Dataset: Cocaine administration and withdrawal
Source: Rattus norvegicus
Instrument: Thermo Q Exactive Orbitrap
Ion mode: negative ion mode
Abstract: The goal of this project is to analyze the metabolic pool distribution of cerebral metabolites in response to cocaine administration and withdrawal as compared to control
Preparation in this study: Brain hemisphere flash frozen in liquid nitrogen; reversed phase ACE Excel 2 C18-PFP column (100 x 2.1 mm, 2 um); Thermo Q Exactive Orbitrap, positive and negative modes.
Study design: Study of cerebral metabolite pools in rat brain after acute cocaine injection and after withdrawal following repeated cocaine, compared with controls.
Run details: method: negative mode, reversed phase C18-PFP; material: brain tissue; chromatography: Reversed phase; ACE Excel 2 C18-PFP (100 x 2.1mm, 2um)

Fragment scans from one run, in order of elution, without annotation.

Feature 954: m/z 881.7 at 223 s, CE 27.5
- 656.6 : 547
- 708.4 : 487
- 766.4 : 454
- 775.6 : 377
- 792.7 : 2155
- 793.5 : 406
- 821.5 : 4209
- 822.2 : 2034
- 823.0 : 479
- 826.3 : 3174
- 827.1 : 664
- 843.4 : 598
- 844.1 : 486
- 848.2 : 10000
- 849.6 : 564
- 868.1 : 536
- 870.9 : 578

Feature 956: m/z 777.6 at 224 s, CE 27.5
- 716.9 : 498
- 717.6 : 553
- 726.1 : 700
- 757.6 : 1445
- 758.5 : 428
- 762.2 : 10000
- 763.7 : 436
- 764.4 : 352
- 766.7 : 689

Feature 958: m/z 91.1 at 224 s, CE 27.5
- 59.0 : 387
- 71.0 : 559
- 88.9 : 476
- 90.9 : 10000

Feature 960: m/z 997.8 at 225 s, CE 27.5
- 641.2 : 338
- 648.4 : 718
- 710.2 : 992
- 717.4 : 354
- 719.3 : 1971
- 720.4 : 566
- 738.9 : 1650
- 745.7 : 6519
- 746.6 : 869
- 765.1 : 1866
- 766.0 : 339
- 773.9 : 9502
- 774.7 : 10000
- 775.5 : 550
- 822.7 : 1989
- 831.6 : 1013
- 864.8 : 342
- 897.8 : 1061
- 898.7 : 420
- 938.0 : 326
- 960.1 : 389
- 966.7 : 387
- 979.7 : 1261
- 980.6 : 404
- 988.5 : 1017
- 989.1 : 801

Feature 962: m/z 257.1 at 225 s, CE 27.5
- 195.1 : 4775
- 196.1 : 859
- 239.1 : 10000
- 240.2 : 1644

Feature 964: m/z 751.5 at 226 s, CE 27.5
- 472.1 : 305
- 500.8 : 758
- 507.1 : 310
- 510.9 : 436
- 516.9 : 1410
- 660.5 : 404
- 674.2 : 1697
- 685.4 : 414
- 696.1 : 2751
- 697.0 : 542
- 702.7 : 362
- 707.0 : 4634
- 708.4 : 330
- 709.2 : 522
- 713.3 : 1171
- 718.1 : 9316
- 720.1 : 579
- 724.8 : 749
- 725.6 : 550
- 728.2 : 420
- 733.4 : 442
- 736.0 : 10000
- 739.6 : 1062
- 740.5 : 1005

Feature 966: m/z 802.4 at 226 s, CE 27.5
- 708.4 : 389
- 709.1 : 436
- 753.5 : 1331
- 757.7 : 4941
- 758.3 : 1575
- 760.8 : 414
- 764.5 : 2034
- 766.7 : 349
- 768.7 : 10000
- 769.7 : 304
- 775.6 : 2510
- 776.4 : 931
- 780.1 : 1461
- 782.3 : 310
- 785.9 : 927
- 786.8 : 2979
- 787.6 : 399
- 791.2 : 1082

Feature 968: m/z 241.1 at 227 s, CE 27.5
- 198.0 : 10000
- 199.0 : 1215
- 223.1 : 363

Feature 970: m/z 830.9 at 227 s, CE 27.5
- 766.6 : 357
- 775.6 : 483
- 776.4 : 343
- 786.3 : 8379
- 793.0 : 1036
- 797.2 : 10000
- 811.0 : 490
- 811.9 : 312
- 815.3 : 6523
- 816.1 : 939
- 819.8 : 845

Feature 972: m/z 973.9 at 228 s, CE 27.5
- 714.4 : 1427
- 715.1 : 1951
- 728.4 : 1085
- 741.1 : 565
- 743.3 : 1130
- 750.1 : 10000
- 751.0 : 1924
- 769.4 : 656
- 770.0 : 761
- 778.3 : 9375
- 779.1 : 7051
- 780.0 : 354
- 818.2 : 306
- 827.3 : 1311
- 836.1 : 1022
- 837.1 : 527
- 873.7 : 3003
- 874.6 : 593
- 880.7 : 750
- 895.9 : 441
- 896.8 : 855
- 909.4 : 515
- 911.8 : 351
- 952.0 : 691
- 956.0 : 834
- 956.6 : 466
- 957.7 : 312
- 964.5 : 1035

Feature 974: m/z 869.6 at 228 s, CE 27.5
- 522.3 : 393
- 618.5 : 412
- 659.4 : 344
- 694.5 : 467
- 738.4 : 10000
- 739.4 : 4082

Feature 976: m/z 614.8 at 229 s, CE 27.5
- 423.5 : 681
- 570.5 : 723
- 577.2 : 952
- 581.6 : 10000
- 595.0 : 322
- 599.4 : 5454
- 601.4 : 872
- 603.8 : 1375
